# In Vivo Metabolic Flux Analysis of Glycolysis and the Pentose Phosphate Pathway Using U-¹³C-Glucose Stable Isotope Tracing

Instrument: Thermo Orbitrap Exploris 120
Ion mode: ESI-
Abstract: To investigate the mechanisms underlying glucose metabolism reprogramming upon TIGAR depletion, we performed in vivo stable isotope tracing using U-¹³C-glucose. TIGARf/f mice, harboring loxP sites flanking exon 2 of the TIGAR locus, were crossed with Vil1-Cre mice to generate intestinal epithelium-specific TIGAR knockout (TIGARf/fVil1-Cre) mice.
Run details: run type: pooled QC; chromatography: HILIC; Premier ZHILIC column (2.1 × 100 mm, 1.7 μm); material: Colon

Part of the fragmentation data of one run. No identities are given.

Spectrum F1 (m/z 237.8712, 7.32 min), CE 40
#Ion m/z	I
100.004	3
116.929	10
117.929	13
159.894	9
194.083	4
195.983	16
201.072	39
202.079	100
203.087	81
219.860	6
237.872	74

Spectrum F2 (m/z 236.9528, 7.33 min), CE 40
#Ion m/z	I
59.014	9
78.959	5
100.934	4
116.929	100
152.971	5
158.894	5
176.972	4
194.982	61
201.072	29
202.079	63
203.087	57

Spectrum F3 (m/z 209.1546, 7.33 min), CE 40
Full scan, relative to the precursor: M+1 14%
#Ion m/z	I
201.072	46
202.079	100
203.087	96
209.155	33

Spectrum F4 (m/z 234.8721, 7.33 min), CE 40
#Ion m/z	I
59.014	23
114.934	4
156.895	10
201.071	50
201.093	5
202.079	94
203.050	4
203.087	100
216.862	6
216.913	11
234.872	73

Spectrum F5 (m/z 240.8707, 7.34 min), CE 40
#Ion m/z	I
54.960	2
136.905	3
162.894	13
201.071	29
202.056	5
202.079	75
203.087	74
207.907	2
240.871	100

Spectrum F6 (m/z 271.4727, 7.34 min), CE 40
#Ion m/z	I
78.959	39
91.017	4
114.934	15
194.799	3
201.072	53
202.054	5
202.079	98
203.087	100

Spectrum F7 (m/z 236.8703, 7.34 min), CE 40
#Ion m/z	I
59.014	10
99.926	3
116.929	100
158.894	6
162.916	6
176.973	3
177.904	4
194.982	80
201.071	37
202.079	73
203.087	75
236.870	37

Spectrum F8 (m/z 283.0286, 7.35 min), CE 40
#Ion m/z	I
59.014	40
78.959	11
105.979	4
201.025	26
201.071	44
202.079	99
203.052	4
203.087	100
219.081	5

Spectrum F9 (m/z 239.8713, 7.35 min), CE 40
#Ion m/z	I
76.978	3
161.894	6
201.072	40
202.079	100
203.087	98
239.871	52

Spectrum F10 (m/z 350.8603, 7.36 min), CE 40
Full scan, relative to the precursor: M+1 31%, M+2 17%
#Ion m/z	I
116.929	68
201.071	51
202.079	100
203.087	98
312.823	3

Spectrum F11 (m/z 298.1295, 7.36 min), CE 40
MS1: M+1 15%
#Ion m/z	I
201.071	38
202.079	100
203.087	97
298.131	12

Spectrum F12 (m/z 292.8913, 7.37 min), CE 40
#Ion m/z	I
96.960	25
201.072	42
202.079	100
203.087	99
220.148	17
221.155	24
236.106	14
274.881	30
292.893	4

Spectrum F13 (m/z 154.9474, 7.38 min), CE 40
#Ion m/z	I
61.245	77
65.343	79
88.327	87
92.222	100
105.884	89

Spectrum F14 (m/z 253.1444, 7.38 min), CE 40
#Ion m/z	I
75.951	4
121.843	3
139.043	4
175.063	4
201.072	34
202.079	97
203.087	100
209.154	19

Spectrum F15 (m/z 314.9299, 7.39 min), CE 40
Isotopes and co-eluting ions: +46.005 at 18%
#Ion m/z	I
59.014	7
75.971	4
102.994	4
116.929	32
193.966	4
201.071	56
201.111	4
202.079	100
203.087	98
211.912	4

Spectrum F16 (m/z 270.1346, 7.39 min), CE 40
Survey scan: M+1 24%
#Ion m/z	I
114.934	7
201.071	48
202.079	96
203.087	100
270.135	6

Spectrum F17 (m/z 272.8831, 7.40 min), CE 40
#Ion m/z	I
116.929	100
201.071	9
202.079	22
203.087	24
254.872	4
272.883	24

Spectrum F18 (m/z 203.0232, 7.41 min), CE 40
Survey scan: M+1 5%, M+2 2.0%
#Ion m/z	I
59.014	100
159.034	4
201.071	32
203.025	11

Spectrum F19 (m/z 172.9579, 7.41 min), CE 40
#Ion m/z	I
62.821	4
65.176	4
70.219	5
85.158	4
103.496	4
155.947	100

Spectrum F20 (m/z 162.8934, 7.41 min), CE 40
#Ion m/z	I
66.010	8
98.074	7
108.031	11
135.043	15
145.891	8
162.894	100

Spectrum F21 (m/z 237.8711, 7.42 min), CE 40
#Ion m/z	I
54.967	3
59.014	4
116.929	12
117.929	13
159.894	12
163.846	4
194.083	6
195.982	23
201.071	47
202.079	95
203.087	100
219.861	8
237.871	71

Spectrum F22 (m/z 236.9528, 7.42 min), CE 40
#Ion m/z	I
59.014	14
116.929	100
134.961	3
152.972	4
158.894	5
162.916	3
176.972	5
194.982	66
195.004	4
201.072	26
202.079	50
203.087	54

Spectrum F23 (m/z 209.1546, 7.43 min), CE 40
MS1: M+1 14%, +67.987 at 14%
#Ion m/z	I
90.871	4
96.962	4
97.119	4
157.170	4
201.071	51
202.079	96
203.087	100
209.155	37

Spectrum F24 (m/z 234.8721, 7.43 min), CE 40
#Ion m/z	I
59.014	25
106.097	3
114.934	7
156.895	9
201.071	43
202.079	100
203.087	97
216.861	5
216.912	14
234.872	72

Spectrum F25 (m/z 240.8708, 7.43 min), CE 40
#Ion m/z	I
162.894	16
197.154	3
201.072	31
202.079	84
203.087	76
240.871	100

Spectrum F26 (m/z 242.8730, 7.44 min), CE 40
#Ion m/z	I
70.052	5
70.907	4
79.904	4
117.137	4
129.111	4
162.888	3
164.897	6
192.184	4
201.072	42
202.079	100
203.087	94
227.788	4
242.873	45

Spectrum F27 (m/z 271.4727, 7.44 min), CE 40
#Ion m/z	I
78.959	24
114.934	14
201.071	40
202.079	100
203.087	85

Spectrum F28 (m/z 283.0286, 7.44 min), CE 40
#Ion m/z	I
59.014	55
78.959	8
87.108	5
201.026	33
201.071	37
202.079	100
203.087	91

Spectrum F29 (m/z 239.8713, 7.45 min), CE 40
#Ion m/z	I
152.839	3
161.894	5
166.923	4
178.014	4
201.072	40
202.079	100
203.087	98
224.031	6
239.871	51

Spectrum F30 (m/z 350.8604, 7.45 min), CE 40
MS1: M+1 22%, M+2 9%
#Ion m/z	I
116.929	68
201.071	43
202.079	100
203.087	87

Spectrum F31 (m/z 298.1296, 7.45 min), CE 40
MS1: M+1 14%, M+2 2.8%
#Ion m/z	I
111.015	3
113.127	3
117.941	3
175.015	4
201.071	46
202.079	100
203.087	89
298.131	13

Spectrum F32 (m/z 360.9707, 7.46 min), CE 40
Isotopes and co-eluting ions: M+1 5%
#Ion m/z	I
59.014	9
78.959	16
96.970	17
151.085	3
198.202	3
198.918	5
201.072	45
202.079	100
203.087	99
208.179	3

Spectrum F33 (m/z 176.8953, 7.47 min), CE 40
#Ion m/z	I
63.733	15
80.388	20
139.251	16
170.821	17
176.895	100

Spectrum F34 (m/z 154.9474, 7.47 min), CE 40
#Ion m/z	I
64.947	93
72.784	84
74.025	100
124.326	76
136.759	75

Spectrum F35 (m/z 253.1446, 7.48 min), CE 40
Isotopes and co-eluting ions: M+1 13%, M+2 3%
#Ion m/z	I
61.980	3
71.879	3
78.960	3
201.071	43
202.079	100
203.087	92
209.155	13

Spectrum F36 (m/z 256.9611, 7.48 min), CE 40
#Ion m/z	I
121.087	3
164.188	3
201.071	48
202.079	100
203.087	100
214.915	4
238.952	16
256.961	15

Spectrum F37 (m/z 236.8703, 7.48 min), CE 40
#Ion m/z	I
59.014	10
79.958	3
99.926	4
116.929	100
152.972	6
158.893	6
176.971	5
177.904	3
194.982	80
201.071	39
202.079	73
203.087	79
236.870	25

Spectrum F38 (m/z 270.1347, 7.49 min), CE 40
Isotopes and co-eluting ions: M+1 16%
#Ion m/z	I
72.993	3
114.935	4
138.069	3
148.043	3
201.023	4
201.072	52
202.079	93
203.087	100
270.136	6

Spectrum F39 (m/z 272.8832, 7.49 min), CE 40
#Ion m/z	I
116.929	100
201.071	13
202.079	31
203.087	29
236.862	4
254.873	4
272.883	23

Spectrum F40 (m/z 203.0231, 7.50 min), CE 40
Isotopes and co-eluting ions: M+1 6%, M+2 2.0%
#Ion m/z	I
59.014	100
159.035	4
201.072	34
203.023	13

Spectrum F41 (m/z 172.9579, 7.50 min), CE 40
#Ion m/z	I
58.622	4
90.023	4
154.949	6
155.947	100
164.462	5

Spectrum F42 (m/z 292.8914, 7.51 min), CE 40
#Ion m/z	I
58.949	3
96.960	20
201.072	47
202.079	100
203.087	95
220.147	11
221.155	18
236.106	12
274.881	26
292.891	7

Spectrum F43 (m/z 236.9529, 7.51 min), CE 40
#Ion m/z	I
59.014	12
78.959	5
99.926	4
116.929	100
150.992	4
152.971	6
158.893	5
162.916	5
176.971	6
194.982	95
195.004	5
201.071	37
202.079	81
203.087	79

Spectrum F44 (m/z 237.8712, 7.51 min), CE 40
#Ion m/z	I
116.929	9
117.929	17
159.894	8
194.982	3
195.983	20
201.072	51
202.079	97
203.087	100
219.863	4
237.872	49

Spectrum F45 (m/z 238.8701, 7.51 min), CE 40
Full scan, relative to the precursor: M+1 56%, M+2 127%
#Ion m/z	I
59.014	6
116.928	4
160.894	8
196.980	16
201.072	37
202.079	95
203.087	100
223.029	15
238.871	52

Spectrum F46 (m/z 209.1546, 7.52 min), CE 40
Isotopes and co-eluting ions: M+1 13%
#Ion m/z	I
201.072	43
202.079	100
203.053	3
203.087	98
209.156	24

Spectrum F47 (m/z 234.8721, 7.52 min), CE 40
#Ion m/z	I
59.014	25
156.895	7
201.072	39
202.079	93
203.087	100
216.913	10
234.872	47

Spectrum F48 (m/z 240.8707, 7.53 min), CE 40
#Ion m/z	I
162.894	12
197.156	3
201.071	48
202.079	88
202.979	5
203.087	100
211.763	4
240.871	94

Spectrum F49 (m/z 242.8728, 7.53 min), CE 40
#Ion m/z	I
164.896	4
201.071	36
202.056	6
202.079	100
203.087	98
242.873	33

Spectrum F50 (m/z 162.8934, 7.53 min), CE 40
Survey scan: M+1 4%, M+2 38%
#Ion m/z	I
66.010	10
135.043	20
162.894	100

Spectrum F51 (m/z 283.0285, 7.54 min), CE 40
#Ion m/z	I
59.014	41
78.960	7
201.025	39
201.071	40
202.056	6
202.079	98
203.087	100

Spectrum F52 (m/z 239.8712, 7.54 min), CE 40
#Ion m/z	I
201.071	42
202.079	100
203.087	93
239.872	31

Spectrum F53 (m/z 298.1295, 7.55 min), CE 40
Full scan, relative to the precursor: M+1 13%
#Ion m/z	I
104.849	3
111.070	3
151.077	4
201.026	4
201.072	38
202.079	100
203.087	93
254.138	4
298.128	15

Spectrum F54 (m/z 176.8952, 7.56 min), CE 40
#Ion m/z	I
60.079	13
76.970	21
159.894	16
176.896	100

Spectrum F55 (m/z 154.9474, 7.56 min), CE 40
#Ion m/z	I
53.261	83
66.295	75
74.025	100
76.006	91
86.648	80
101.261	91

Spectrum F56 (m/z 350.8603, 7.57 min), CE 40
#Ion m/z	I
97.866	3
116.929	43
201.072	48
202.079	97
203.087	100
217.806	3

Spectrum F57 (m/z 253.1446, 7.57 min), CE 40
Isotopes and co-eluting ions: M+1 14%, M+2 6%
#Ion m/z	I
201.072	40
202.079	100
203.087	86
209.155	10

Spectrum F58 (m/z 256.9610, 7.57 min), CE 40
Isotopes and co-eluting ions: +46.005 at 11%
#Ion m/z	I
51.018	4
201.072	40
202.079	100
203.051	4
203.087	97
214.914	4
238.952	15
256.964	14

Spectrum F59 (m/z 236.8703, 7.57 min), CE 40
#Ion m/z	I
59.014	14
78.960	6
99.926	4
116.929	94
150.992	4
152.971	4
158.894	5
162.917	4
176.972	5
194.982	100
201.072	37
202.079	82
203.087	77
236.871	25

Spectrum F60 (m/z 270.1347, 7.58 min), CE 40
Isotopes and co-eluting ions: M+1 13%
#Ion m/z	I
114.934	4
195.140	4
201.071	36
202.079	100
203.087	95
270.136	7
